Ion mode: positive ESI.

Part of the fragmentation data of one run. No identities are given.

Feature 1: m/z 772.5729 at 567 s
strong (>30%): 115.1123 117.0895 173.1549 185.1362 214.1581 231.1932 243.1787 301.2177
medium (5-30%): 272.1998 301.7172 330.2433 485.3486 601.4308 768.5618

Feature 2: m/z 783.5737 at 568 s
strong (>30%): 781.5381 783.5737
medium (5-30%): 115.0740 204.1569 273.1612 461.3137 477.2161 619.3996 657.5129 726.4952 737.4994 762.5387 774.1450 780.0408

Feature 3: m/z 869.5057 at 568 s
strong (>30%): 785.5556 786.0480 786.5436
medium (5-30%): 131.0631 137.1170 257.2464 318.2203 563.3248 787.0486 787.5405 866.2511 866.6102 866.9432 867.2119

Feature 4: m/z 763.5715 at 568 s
strong (>30%): 115.1124 117.0915 173.1550
medium (5-30%): 101.0971 115.0779 175.1337 231.1514 233.1726 291.2188 701.8251 760.2026 760.5263 761.5514 763.5826

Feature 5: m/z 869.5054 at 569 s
strong (>30%): 785.5483 786.0504 786.5580
medium (5-30%): 102.0991 117.0897 612.9335 621.4194 787.0424 814.8870 835.5746 865.5960 866.2457 867.0899 867.5936

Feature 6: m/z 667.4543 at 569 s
strong (>30%): 117.0931 667.4544
medium (5-30%): 99.0767 137.1118 157.1195 247.1492 248.1692 383.2757 452.7184 466.2827 592.2966 665.3986 665.4673 665.4965

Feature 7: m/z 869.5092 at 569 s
strong (>30%): 785.5528 786.0503 786.5525
medium (5-30%): 166.1290 175.1318 438.2940 701.3749 758.0149 787.0555 865.6005 866.2905 866.5889 866.9365 867.0879

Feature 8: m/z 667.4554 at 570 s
strong (>30%): 117.0908 175.1313 665.4586 667.4509
medium (5-30%): 99.0868 173.0826 228.8146 273.8730 285.8464 305.8756 389.2479 440.2990 665.4209 665.5959

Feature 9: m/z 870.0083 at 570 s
strong (>30%): 785.5479 786.0493 786.5548
medium (5-30%): 115.0780 213.1216 513.9030 601.4460 739.0309 787.0557 787.5610 866.9228 867.1158 867.5965 867.6419

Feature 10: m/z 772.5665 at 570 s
strong (>30%): 81.0312 115.1119 117.0905 173.1544 185.1370 214.1556 243.1780 272.1984 301.2183 330.2410
medium (5-30%): 369.2585 371.2398 770.5716 771.0246

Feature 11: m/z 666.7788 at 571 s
strong (>30%): 111.0452 117.0908 137.1042 157.1371 185.8612 265.1669 312.9713 420.2988 493.6653 495.2671 627.6478 644.2338 664.5440 666.7812

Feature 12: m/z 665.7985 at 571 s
strong (>30%): 117.0854 175.1309 224.1559 291.2083 319.2170 429.2633 443.1383 480.6572 495.2621 499.3422 649.6916 662.4553 662.6921 663.4618

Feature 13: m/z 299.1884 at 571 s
strong (>30%): 299.1850
medium (5-30%): 178.1137 253.1723 282.1859 284.0623
weak (<5%): 297.1310

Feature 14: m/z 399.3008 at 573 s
strong (>30%): 101.0596 111.1189 275.1563 351.1615 379.0000 397.2981
medium (5-30%): 93.9586 131.9838 158.9600 163.0011 287.1217 340.0151 355.0255 397.1795

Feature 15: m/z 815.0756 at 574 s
strong (>30%): 815.0722
medium (5-30%): 121.1039 173.1520 195.1476 358.8251 425.3187 467.3155 583.3862 785.5465 811.5476 811.5793 812.0892 812.5967 813.5552

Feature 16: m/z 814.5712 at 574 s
strong (>30%): 814.5721
weak (<5%): 233.1761 293.2101 305.1938 307.7026 491.2983 641.9344 699.2715 760.1949 811.5313 811.6541 811.7090 812.5476 812.8668

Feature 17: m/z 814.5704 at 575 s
strong (>30%): 814.5685
medium (5-30%): 811.5917 812.6019
weak (<5%): 101.0769 175.1342 233.1772 282.1892 305.8701 330.2357 344.8951 380.2453 640.4301 811.4017 812.0793

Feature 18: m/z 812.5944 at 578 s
strong (>30%): 117.0921 812.5882
medium (5-30%): 247.8209 272.6946 525.3035 572.3748 698.9783 727.0179 734.2465 737.4996 808.5542 809.0467 809.2180 809.5413

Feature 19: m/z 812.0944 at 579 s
strong (>30%): 809.2157 809.5389 812.0925
medium (5-30%): 115.1144 157.1046 173.1528 227.1959 231.1980 429.2778 603.4072 746.6625 775.0435 808.5353 808.5754

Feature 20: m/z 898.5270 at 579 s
strong (>30%): 814.5718 815.0749
medium (5-30%): 210.0189 335.1831 447.8075 737.4822 816.0721 822.2275 846.2816 850.5574 860.8112 874.5897 883.8960 895.6201

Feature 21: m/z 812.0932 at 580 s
strong (>30%): 809.5381 812.0935
medium (5-30%): 81.0316 99.0787 101.1003 108.0972 139.1032 267.1770 329.2345 671.2023 767.7802 784.2104 810.2269 810.5775

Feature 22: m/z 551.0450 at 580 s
strong (>30%): 551.0463
medium (5-30%): 115.9586 163.0725 171.0607 177.1169 214.1562 214.9827 305.1435 327.2575 338.0910 383.1342 480.0223 537.4734 549.3802

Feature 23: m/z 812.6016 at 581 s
strong (>30%): 247.8322 331.2089 808.8749 812.5995
medium (5-30%): 102.0897 115.1139 305.8665 330.1451 430.2828 505.3409 601.4520 750.1717 807.1161 809.6514

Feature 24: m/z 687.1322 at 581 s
strong (>30%): 685.4362 687.1403
medium (5-30%): 195.8218 267.1647 295.2109 351.2076 664.0652 680.4807 683.9670 684.4736 685.1583 685.5048 685.5510 685.6157

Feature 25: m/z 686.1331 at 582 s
strong (>30%): 101.0963 102.0679 196.1378 198.1239 292.2137 297.9602 563.3740 625.4195 670.7040 681.7725 682.4674 683.4957 683.5380 684.4555

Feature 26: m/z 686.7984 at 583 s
strong (>30%): 686.7961
medium (5-30%): 117.0898 118.0941 166.1124 166.1351 175.1335 194.1080 445.2867 583.8869 683.5492 684.1647 684.8185 684.9677 685.1739

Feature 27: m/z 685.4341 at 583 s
strong (>30%): 114.0562 251.1983 302.7086 306.2102 321.1987 349.2212 364.2429 483.1898 625.4850 674.5026 681.7119 682.3985 682.4796 683.5369

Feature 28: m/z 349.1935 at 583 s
strong (>30%): 89.0627 106.9658 149.0797 161.1040 171.0918 180.8221 196.0847 255.0549 275.1180 283.1044 301.8979 333.1558 347.1856

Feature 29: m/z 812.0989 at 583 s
strong (>30%): 313.1970 331.2530 808.0474 809.5397 810.5759 812.1061
medium (5-30%): 235.1618 272.2004 301.2021 363.9113 389.2473 409.2565 467.3109 748.5168

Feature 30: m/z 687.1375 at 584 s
strong (>30%): 687.1353
medium (5-30%): 183.2127 215.1453 268.1746 305.8775 563.3741 683.4509 683.5382 684.4730 684.5387 684.7061 684.9542 685.4474 685.5025

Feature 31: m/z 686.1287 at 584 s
strong (>30%): 108.0851 166.1233 176.9817 215.1475 329.2103 407.6713 420.2376 426.2468 665.9371 671.6526 682.0344 682.5132 683.3965 684.5974

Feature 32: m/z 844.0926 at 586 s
strong (>30%): 841.5983 842.5922 844.0909
medium (5-30%): 217.1067 315.8926 559.3741 567.3630 612.4160 795.5824 822.8977 840.2975 840.8486 840.8962 841.1059

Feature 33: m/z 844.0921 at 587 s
strong (>30%): 844.0881
medium (5-30%): 173.1512 254.1763 304.8878 315.1931 387.2414 585.4546 814.5635 840.1052 840.9088 841.5275 841.6156 842.2452 842.5750

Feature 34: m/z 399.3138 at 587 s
strong (>30%): 399.3081
medium (5-30%): 82.9975 233.0714 244.0591 397.2892
weak (<5%): 128.0774 133.9747 173.0794 199.1561 261.1118 311.1470 321.2187 321.2727 365.9651

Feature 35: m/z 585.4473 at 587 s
strong (>30%): 585.4485
weak (<5%): 82.9499 127.1473 191.8947 193.1467 218.1615 223.1080 232.0066 307.3091 309.1347 353.0139 419.0688 451.2596 583.0070

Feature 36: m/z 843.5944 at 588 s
strong (>30%): 843.5890
weak (<5%): 309.1154 325.2315 422.9959 707.4380 733.0490 798.3027 800.6403 822.5715 840.2518 841.0994 841.1387 841.2236 841.6152

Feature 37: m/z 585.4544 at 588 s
strong (>30%): 585.4492
weak (<5%): 80.9492 173.0524 197.0707 217.1007 221.1129 222.1379 251.1409 322.9991 338.9905 345.1503 372.9232 415.1769 560.0486

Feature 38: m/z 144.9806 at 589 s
strong (>30%): 121.9671 144.9815
medium (5-30%): 121.9390 123.9641 131.9577 133.9625
weak (<5%): 134.9559

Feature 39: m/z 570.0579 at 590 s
strong (>30%): 570.0554
medium (5-30%): 95.0070 173.0791 179.9974 235.0789 254.0123 260.0542 261.1344 325.1813 401.0114 536.4280 566.1727 567.2098 568.5038

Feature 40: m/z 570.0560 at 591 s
strong (>30%): 570.0636
medium (5-30%): 107.9669 173.9809 195.1021 225.1151 234.9650 288.1097 300.9085 312.9875 323.1313 533.0302 548.8539 566.9108 567.2813

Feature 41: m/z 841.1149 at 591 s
strong (>30%): 837.2341 837.5743
medium (5-30%): 235.1528 330.2385 334.2737 420.0331 709.1719 784.2003 801.4794 836.9006 837.8953 839.2430 839.5283 841.1216

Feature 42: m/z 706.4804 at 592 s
strong (>30%): 706.4786
medium (5-30%): 209.0150 258.1648 324.8997 415.1465 525.8376 611.7321 701.5010 702.7982 703.4427 704.0126 704.1719 704.4968 704.6538

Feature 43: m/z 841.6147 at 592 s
strong (>30%): 175.1300 175.1544 193.0254 213.1238 217.1052 357.1528 394.8099 657.8666 717.5215 801.7802 837.2525 837.5961 838.3688 840.0804

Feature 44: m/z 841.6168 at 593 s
strong (>30%): 81.0778 117.0886 173.1524 261.1389 387.2711 837.5790 837.8979 838.5754 841.6119
medium (5-30%): 158.9622 235.1589 243.1733 632.4454 779.5172

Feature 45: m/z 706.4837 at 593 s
strong (>30%): 706.4824
medium (5-30%): 138.1100 175.1282 249.1772 337.2269 351.2539 352.7220 537.0217 702.9714 703.4910 704.0206 704.1559 704.5084 704.6955

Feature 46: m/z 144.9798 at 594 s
strong (>30%): 121.9659
medium (5-30%): 123.9689 131.9607 144.9808
weak (<5%): 98.0948 103.9416 104.9482

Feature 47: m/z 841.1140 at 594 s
strong (>30%): 173.0801 228.1434 261.1760 753.4101 836.9142 837.2401 837.5745 841.1123
medium (5-30%): 115.1109 173.1602 301.2076 387.2379 757.7820 839.5728

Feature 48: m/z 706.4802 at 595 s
strong (>30%): 706.4880
medium (5-30%): 157.1188 165.0573 190.8934 301.2111 325.2170 409.2673 527.3365 569.6419 703.3097 703.4951 703.5482 704.3553 704.4812

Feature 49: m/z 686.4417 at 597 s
strong (>30%): 507.2981 684.4588 686.4413
medium (5-30%): 117.0884 123.0416 186.1262 228.8125 229.1467 381.1266 436.2676 683.4626 683.5661 683.9521 684.7092

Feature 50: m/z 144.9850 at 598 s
strong (>30%): 121.9649 144.9859
medium (5-30%): 131.9604 132.9625
weak (<5%): 103.9615 123.9602 127.0377

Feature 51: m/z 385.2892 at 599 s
strong (>30%): 385.2936
medium (5-30%): 383.2727
weak (<5%): 85.0293 121.0989 196.0672 208.9725 216.9203 237.1052 259.1050 304.1218 325.1881 367.3295 371.1051

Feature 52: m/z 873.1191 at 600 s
strong (>30%): 873.1169
medium (5-30%): 217.1081 822.2410 868.6379 869.3501 869.5973 869.6752 869.8521 870.1505 870.6226 870.9329 871.1410 871.2648 871.5682

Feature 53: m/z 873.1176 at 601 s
strong (>30%): 217.1061 871.2632 871.5967 873.1123
medium (5-30%): 140.0816 169.0819 205.1916 273.1823 869.1334 869.2493 869.6536 869.8406 870.1488 870.9362

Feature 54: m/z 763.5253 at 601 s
strong (>30%): 101.0705
medium (5-30%): 235.1247 293.1969 409.2718 531.3724 583.8780 593.4308 604.4384 664.4639 706.4753 706.8389 724.9919 760.5402 760.7555

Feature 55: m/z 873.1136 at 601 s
strong (>30%): 873.1163
medium (5-30%): 217.1040 869.1027 869.6317 870.6280 870.9247 871.2585 871.5969
weak (<5%): 563.3886 870.0951 870.1385 870.3470 871.1001 871.1374

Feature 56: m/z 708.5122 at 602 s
strong (>30%): 706.1483 706.4841 706.8151
medium (5-30%): 307.1071 439.2058 495.2647 551.3350 607.3949 663.4533 664.4442 705.4771 705.8062 706.7350 708.5086

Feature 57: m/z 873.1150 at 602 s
strong (>30%): 873.1124
medium (5-30%): 217.1056 822.8800 869.3505 869.6208 869.8700 870.1317 870.6230 870.9344 871.2667
weak (<5%): 272.2008 685.4356 855.3824 869.1199

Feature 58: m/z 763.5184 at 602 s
strong (>30%): 101.0708
medium (5-30%): 102.0786 322.3756 364.2398 371.7434 454.9701 473.9806 663.4266 667.4708 705.7906 706.4850 761.5074 761.5635 763.5093

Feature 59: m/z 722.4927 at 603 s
strong (>30%): 685.4358
medium (5-30%): 439.2000 495.2664 496.2644 551.3301 663.4561 664.4581 686.4404
weak (<5%): 215.1509 607.3900 608.3951 685.3185 718.8349 719.3987

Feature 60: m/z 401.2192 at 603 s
strong (>30%): 399.3059
medium (5-30%): 115.9642 287.1159 352.6824 353.1684 353.6800 360.1921 399.1833
weak (<5%): 202.1071 264.0488 318.9966 325.6504 330.9782 378.0208

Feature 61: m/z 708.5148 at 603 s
strong (>30%): 706.1529 706.4840 706.8201
medium (5-30%): 383.1439 495.2683 496.2677 551.3230 607.3868 663.4617 664.4632 705.4956 705.7828 706.7153 708.5229

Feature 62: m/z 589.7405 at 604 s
strong (>30%): 589.7407
medium (5-30%): 330.2430
weak (<5%): 160.9834 207.1102 253.1583 257.0600 313.1674 370.2526 423.1685 582.0895 586.9360 587.1440 587.4139 587.5499

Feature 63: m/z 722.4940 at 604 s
strong (>30%): 685.4365 686.4402
medium (5-30%): 495.2657 607.3965 663.4515 664.4504
weak (<5%): 251.0479 351.2202 439.1974 441.2117 496.2737 551.3273 552.3376 608.3907

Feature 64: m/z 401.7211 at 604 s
strong (>30%): 399.3107
medium (5-30%): 149.9905 177.0109 192.1728 264.0475 264.0928 280.0707 296.0972 352.6794 353.1802 353.6768 371.9971 373.6889 389.7048

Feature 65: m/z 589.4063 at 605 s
strong (>30%): 589.4025
medium (5-30%): 586.4247 587.4140 587.5028
weak (<5%): 133.0817 209.0765 210.0829 251.9947 353.3053 418.9493 586.0574 586.9158 587.2604 587.7458

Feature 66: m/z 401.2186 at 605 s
strong (>30%): 352.6790 399.3093
medium (5-30%): 80.0496 132.0132 249.0434 278.0822 284.8202 353.1960 354.1686 354.6790 360.6874 367.9917 380.6962 389.7017

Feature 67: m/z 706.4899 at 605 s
strong (>30%): 495.2661 706.4835
medium (5-30%): 166.1314 251.0437 281.8572 551.3165 552.3448 656.9467 663.4643 664.4482 702.9665 704.1744 704.5318 704.8332

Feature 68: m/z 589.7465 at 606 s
strong (>30%): 589.7411
medium (5-30%): 587.5474
weak (<5%): 85.0651 115.1080 135.0026 185.1369 249.1445 389.2403 459.2657 485.3390 490.9612 587.3864 587.4454 588.2336

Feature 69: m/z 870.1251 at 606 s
strong (>30%): 115.0725 159.1381 220.1698 300.1843 553.3771 641.4430 642.4025 822.3930 842.0224 851.3388 866.0383 867.6012 870.1265
medium (5-30%): 754.4960

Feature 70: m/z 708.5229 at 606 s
strong (>30%): 706.1447 706.4805 706.8160
medium (5-30%): 325.2125 383.1414 440.2039 551.3278 607.4036 663.4595 664.4467 701.1910 706.0916 706.6929 706.9866

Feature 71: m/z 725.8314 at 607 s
strong (>30%): 685.4379 686.4360
medium (5-30%): 663.4507 664.4557 687.4469 725.8326
weak (<5%): 262.8636 551.3298 607.3972 685.5220 687.3651 688.4452 723.5003 724.1627

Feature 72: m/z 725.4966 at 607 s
strong (>30%): 685.4340 686.4380
medium (5-30%): 551.3241 664.4592 687.4447 723.5286 725.4940
weak (<5%): 291.2123 439.1972 495.2629 553.3448 696.3116 723.1752 723.3026

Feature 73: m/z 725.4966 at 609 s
strong (>30%): 685.4350 686.4460 725.4941
medium (5-30%): 108.0877 123.0475 495.2702 551.3298 663.4612 687.4374 689.7191 722.4968 723.1471 723.2319 723.5064

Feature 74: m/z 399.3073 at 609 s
strong (>30%): 399.3102
medium (5-30%): 115.9631 265.0136 397.2896
weak (<5%): 155.0261 155.0894 187.0055 230.8717 301.1118 317.0388 337.0450 339.1297 352.6821 369.1940

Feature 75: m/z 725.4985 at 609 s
strong (>30%): 685.4356 686.4363 725.5011
medium (5-30%): 151.0722 295.9796 322.2012 421.6823 496.8471 635.4129 663.4490 687.4378 706.8217 706.9750 723.5040

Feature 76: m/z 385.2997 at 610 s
strong (>30%): 383.2831
medium (5-30%): 80.9436 103.0421 151.0754 156.1365 176.0820 247.0182 259.2210 268.1004 276.1529 283.0439 362.0911 363.0384 383.1302

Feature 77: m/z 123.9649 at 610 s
strong (>30%): 83.0609 123.9649

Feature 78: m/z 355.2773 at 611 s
strong (>30%): 115.9576 118.9669 168.1142 214.1460 217.1643 222.2129 239.0873 295.1494 314.9725 350.8977 353.1528 353.1949 353.2263 353.2649

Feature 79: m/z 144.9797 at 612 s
strong (>30%): 121.9662 144.9809
medium (5-30%): 114.9543 123.9648 131.9601
weak (<5%): 116.9706

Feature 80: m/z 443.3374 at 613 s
strong (>30%): 443.3316
medium (5-30%): 129.9831 137.1383 173.0587 173.0773 203.0518 273.1080 325.1949 393.9736 415.0638 441.1531 441.1984 441.2657 441.3287

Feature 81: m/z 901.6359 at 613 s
strong (>30%): 898.6273 899.6193 899.9597 901.6334
medium (5-30%): 449.2772 670.9573 897.4537 897.6813 898.3112 898.3639 898.8629 898.9449 899.1403 899.3815

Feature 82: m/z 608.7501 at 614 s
strong (>30%): 608.7565
medium (5-30%): 135.0786 154.0939 211.0838 282.2772 307.2309 333.2269 376.1818 387.4727 445.3239 605.4191 605.5780 606.3622 606.4351

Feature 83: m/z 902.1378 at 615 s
strong (>30%): 899.6177 899.9539 900.2928 900.6234 902.1367
medium (5-30%): 525.3654 872.6147 886.8027 893.2468 898.1102 898.3683 898.6245 898.9997 899.1243

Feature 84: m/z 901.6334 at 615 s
strong (>30%): 899.6389 899.9576 901.6392
medium (5-30%): 470.0092 721.2155 723.1370 841.9207 872.6497 897.3776 898.3712 898.6270 898.8704 899.1553 899.3812

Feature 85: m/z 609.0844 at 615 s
strong (>30%): 609.0874
medium (5-30%): 159.0448 181.0843 271.1204 278.8677 310.1270 310.8857 355.0419 449.1692 467.2763 569.0256 588.9335 606.4209 607.3883

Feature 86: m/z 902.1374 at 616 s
strong (>30%): 900.2782 902.1340
medium (5-30%): 157.1299 310.1412 324.7319 642.9154 697.1672 729.0025 793.9555 898.6343 899.4360 899.6158 899.9513 900.6296

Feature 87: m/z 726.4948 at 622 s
strong (>30%): 162.9945 247.8319 314.2014 360.2490 364.1287 409.2739 428.9563 449.2727 685.4366 686.4316 722.8105 723.5043 724.5437 724.8338

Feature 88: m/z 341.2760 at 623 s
strong (>30%): 90.9790 94.0735 171.0755 177.1414 181.0406 236.9317 251.1279 257.9828 299.0540 317.9866 339.2072 339.3394

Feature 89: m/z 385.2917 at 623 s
strong (>30%): 385.2930
medium (5-30%): 245.1139 383.1751 383.2693 383.3135
weak (<5%): 132.9848 221.0237 242.1637 255.1242 293.0957 315.2012 316.9807 331.9993 383.1277

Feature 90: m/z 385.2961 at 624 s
strong (>30%): 385.2906
medium (5-30%): 383.2751 383.3112
weak (<5%): 181.0520 181.0882 197.0978 215.0339 237.1108 250.1808 271.7058 290.1614 305.8997 325.1514 340.9883

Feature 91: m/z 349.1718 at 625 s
strong (>30%): 134.9965 144.0518 207.0989 223.0918 231.1456 233.0646 271.1207 273.0430 301.1716 327.0412 333.1955 335.2664 341.9945 347.1917
